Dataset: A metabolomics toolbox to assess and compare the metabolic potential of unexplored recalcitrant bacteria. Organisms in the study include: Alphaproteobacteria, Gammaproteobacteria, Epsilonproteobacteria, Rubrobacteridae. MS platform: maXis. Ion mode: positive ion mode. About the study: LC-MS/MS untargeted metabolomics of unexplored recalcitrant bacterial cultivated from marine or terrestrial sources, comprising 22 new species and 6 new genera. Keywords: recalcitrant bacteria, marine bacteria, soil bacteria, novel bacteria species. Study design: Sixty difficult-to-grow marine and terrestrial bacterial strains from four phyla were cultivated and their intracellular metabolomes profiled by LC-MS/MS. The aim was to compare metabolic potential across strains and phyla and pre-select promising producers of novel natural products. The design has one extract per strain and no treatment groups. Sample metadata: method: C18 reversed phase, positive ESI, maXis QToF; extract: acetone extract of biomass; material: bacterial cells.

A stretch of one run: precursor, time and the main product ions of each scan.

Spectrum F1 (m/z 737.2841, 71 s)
Major [above 10% of base peak]	239.1058, 261.0880, 499.1863
Minor [below 10%]	157.1333, 240.1091, 262.0911, 263.0846, 277.0553, 500.1901, 515.1517

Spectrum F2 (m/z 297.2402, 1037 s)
Major [above 10% of base peak]	74.0965, 297.2409

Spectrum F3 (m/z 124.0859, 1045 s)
Major [above 10% of base peak]	108.0447, 122.0967, 124.0871
Minor [below 10%]	83.0602

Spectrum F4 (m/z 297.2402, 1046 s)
Major [above 10% of base peak]	74.0965, 90.9763, 297.2400

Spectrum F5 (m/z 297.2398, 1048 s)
Major [above 10% of base peak]	90.9766, 297.2404

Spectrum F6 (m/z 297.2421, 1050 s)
Major [above 10% of base peak]	74.0958, 90.9767, 297.2401

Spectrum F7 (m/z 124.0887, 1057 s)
Major [above 10% of base peak]	108.0444, 122.0964, 124.0873
Minor [below 10%]	84.9597

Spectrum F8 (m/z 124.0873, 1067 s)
Major [above 10% of base peak]	122.0963, 124.0868
Minor [below 10%]	80.0490, 108.0448

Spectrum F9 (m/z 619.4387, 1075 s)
Major [above 10% of base peak]	227.9263, 267.9412, 619.4390
Minor [below 10%]	164.9590, 212.9150, 225.9311, 229.9217, 245.9375, 246.9200, 247.9329, 540.0095

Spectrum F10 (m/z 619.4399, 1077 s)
Major [above 10% of base peak]	225.9302, 227.9268, 245.9365, 619.4395
Minor [below 10%]	167.9389, 212.9154, 228.9113, 243.9395, 246.9211

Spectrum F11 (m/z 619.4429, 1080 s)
Major [above 10% of base peak]	212.9155, 225.9308, 227.9268, 229.9217, 619.4393
Minor [below 10%]	226.9140, 228.9098, 245.9357, 246.9217, 247.9338, 248.9175, 267.9410

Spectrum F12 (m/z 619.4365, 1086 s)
Major [above 10% of base peak]	227.9256, 228.9107, 229.9217, 619.4389
Minor [below 10%]	212.9152, 225.9311, 243.9395, 245.9367, 247.9350, 248.9154, 267.9410

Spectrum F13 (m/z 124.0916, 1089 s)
Major [above 10% of base peak]	83.0603, 108.0444, 122.0968

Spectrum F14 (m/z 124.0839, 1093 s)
Major [above 10% of base peak]	122.0964, 124.0872
Minor [below 10%]	83.0601, 106.0660, 108.0444

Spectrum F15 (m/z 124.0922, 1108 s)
Major [above 10% of base peak]	82.0659, 83.0602, 108.0445, 122.0966

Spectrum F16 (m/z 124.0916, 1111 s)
Major [above 10% of base peak]	82.0659, 108.0441, 122.0965

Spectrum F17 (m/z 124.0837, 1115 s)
Major [above 10% of base peak]	122.0967, 124.0871
Minor [below 10%]	108.0446

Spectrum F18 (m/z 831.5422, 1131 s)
Major [above 10% of base peak]	831.5428
Minor [below 10%]	226.9512

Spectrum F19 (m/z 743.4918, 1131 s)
Major [above 10% of base peak]	743.4914
Minor [below 10%]	226.9512

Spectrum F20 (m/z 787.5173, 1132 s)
Major [above 10% of base peak]	787.5172
Minor [below 10%]	226.9524

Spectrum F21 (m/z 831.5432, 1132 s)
Major [above 10% of base peak]	831.5432
Minor [below 10%]	90.9765, 226.9508

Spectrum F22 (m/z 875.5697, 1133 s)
Major [above 10% of base peak]	875.5688

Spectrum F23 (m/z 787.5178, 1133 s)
Major [above 10% of base peak]	787.5174
Minor [below 10%]	226.9521

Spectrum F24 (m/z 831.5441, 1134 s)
Major [above 10% of base peak]	831.5439
Minor [below 10%]	226.9520, 551.3016

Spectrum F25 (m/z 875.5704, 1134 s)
Major [above 10% of base peak]	875.5700

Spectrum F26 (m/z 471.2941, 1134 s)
Major [above 10% of base peak]	471.2924
Minor [below 10%]	307.2629

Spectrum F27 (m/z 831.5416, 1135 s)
Major [above 10% of base peak]	831.5429
Minor [below 10%]	226.9517

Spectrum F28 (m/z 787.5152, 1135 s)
Major [above 10% of base peak]	787.5167
Minor [below 10%]	226.9519

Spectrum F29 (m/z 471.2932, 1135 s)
Major [above 10% of base peak]	471.2929
Minor [below 10%]	307.2622

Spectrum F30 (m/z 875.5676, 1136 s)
Major [above 10% of base peak]	875.5698
Minor [below 10%]	226.9513, 595.3287

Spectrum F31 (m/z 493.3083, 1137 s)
Major [above 10% of base peak]	493.3056
Minor [below 10%]	307.2621

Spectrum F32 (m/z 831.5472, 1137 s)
Major [above 10% of base peak]	831.5428

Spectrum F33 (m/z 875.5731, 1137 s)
Major [above 10% of base peak]	875.5688

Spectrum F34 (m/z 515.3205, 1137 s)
Major [above 10% of base peak]	515.3184
Minor [below 10%]	307.2629

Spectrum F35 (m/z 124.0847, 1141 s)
Major [above 10% of base peak]	122.0967, 124.0873
Minor [below 10%]	83.0601, 108.0453

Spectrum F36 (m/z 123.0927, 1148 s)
Major [above 10% of base peak]	123.0919
Minor [below 10%]	83.0604

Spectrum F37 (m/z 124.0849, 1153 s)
Major [above 10% of base peak]	122.0965, 124.0868
Minor [below 10%]	83.0600, 106.0646, 108.0451

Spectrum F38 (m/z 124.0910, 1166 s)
Major [above 10% of base peak]	122.0966, 124.0874
Minor [below 10%]	79.0545, 82.0653, 83.0601

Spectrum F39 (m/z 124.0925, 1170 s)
Major [above 10% of base peak]	83.0603, 122.0969
Minor [below 10%]	106.0645

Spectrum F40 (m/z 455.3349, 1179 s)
Major [above 10% of base peak]	455.3343

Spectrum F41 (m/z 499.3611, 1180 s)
Major [above 10% of base peak]	158.9644, 226.9517, 499.3603
Minor [below 10%]	90.9767

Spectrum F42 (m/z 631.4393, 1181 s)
Major [above 10% of base peak]	631.4385
Minor [below 10%]	90.9765, 226.9512

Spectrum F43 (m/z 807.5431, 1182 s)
Major [above 10% of base peak]	807.5430
Minor [below 10%]	551.3014

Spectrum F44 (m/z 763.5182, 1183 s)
Major [above 10% of base peak]	763.5177
Minor [below 10%]	90.9767, 226.9532, 507.2776

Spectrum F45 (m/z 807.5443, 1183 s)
Major [above 10% of base peak]	807.5441
Minor [below 10%]	226.9523, 551.3043

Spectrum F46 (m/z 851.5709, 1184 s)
Major [above 10% of base peak]	851.5689
Minor [below 10%]	90.9766, 226.9518, 595.3301

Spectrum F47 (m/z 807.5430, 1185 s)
Major [above 10% of base peak]	807.5441
Minor [below 10%]	551.3037

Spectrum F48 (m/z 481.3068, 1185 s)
Major [above 10% of base peak]	481.3069
Minor [below 10%]	283.2645, 284.2677, 479.2915

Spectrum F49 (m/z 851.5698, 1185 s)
Major [above 10% of base peak]	851.5703
Minor [below 10%]	90.9768

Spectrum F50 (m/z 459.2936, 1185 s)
Major [above 10% of base peak]	459.2932
Minor [below 10%]	120.9878, 256.9633, 283.2630, 457.3501

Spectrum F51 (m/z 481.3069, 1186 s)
Major [above 10% of base peak]	481.3064
Minor [below 10%]	89.0593, 283.2635, 284.2672

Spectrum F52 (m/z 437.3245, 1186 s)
Major [above 10% of base peak]	437.3242
Minor [below 10%]	437.2799, 437.7810

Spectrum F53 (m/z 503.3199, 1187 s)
Major [above 10% of base peak]	503.3193
Minor [below 10%]	283.2632, 284.2658, 501.3018, 501.3746

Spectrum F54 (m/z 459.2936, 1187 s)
Major [above 10% of base peak]	459.2925
Minor [below 10%]	256.9622, 283.2626, 309.2793, 457.3503

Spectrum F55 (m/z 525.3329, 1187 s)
Major [above 10% of base peak]	525.3323
Minor [below 10%]	283.2632

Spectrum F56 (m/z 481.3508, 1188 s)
Major [above 10% of base peak]	481.3502
Minor [below 10%]	283.2634, 284.2681

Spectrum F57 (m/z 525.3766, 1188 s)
Major [above 10% of base peak]	525.3762
Minor [below 10%]	283.2639

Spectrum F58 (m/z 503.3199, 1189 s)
Major [above 10% of base peak]	503.3196
Minor [below 10%]	283.2637, 309.2799, 310.2831, 501.3773

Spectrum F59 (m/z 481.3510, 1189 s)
Major [above 10% of base peak]	481.3514
Minor [below 10%]	283.2644

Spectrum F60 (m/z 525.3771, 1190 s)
Major [above 10% of base peak]	525.3764
Minor [below 10%]	283.2633
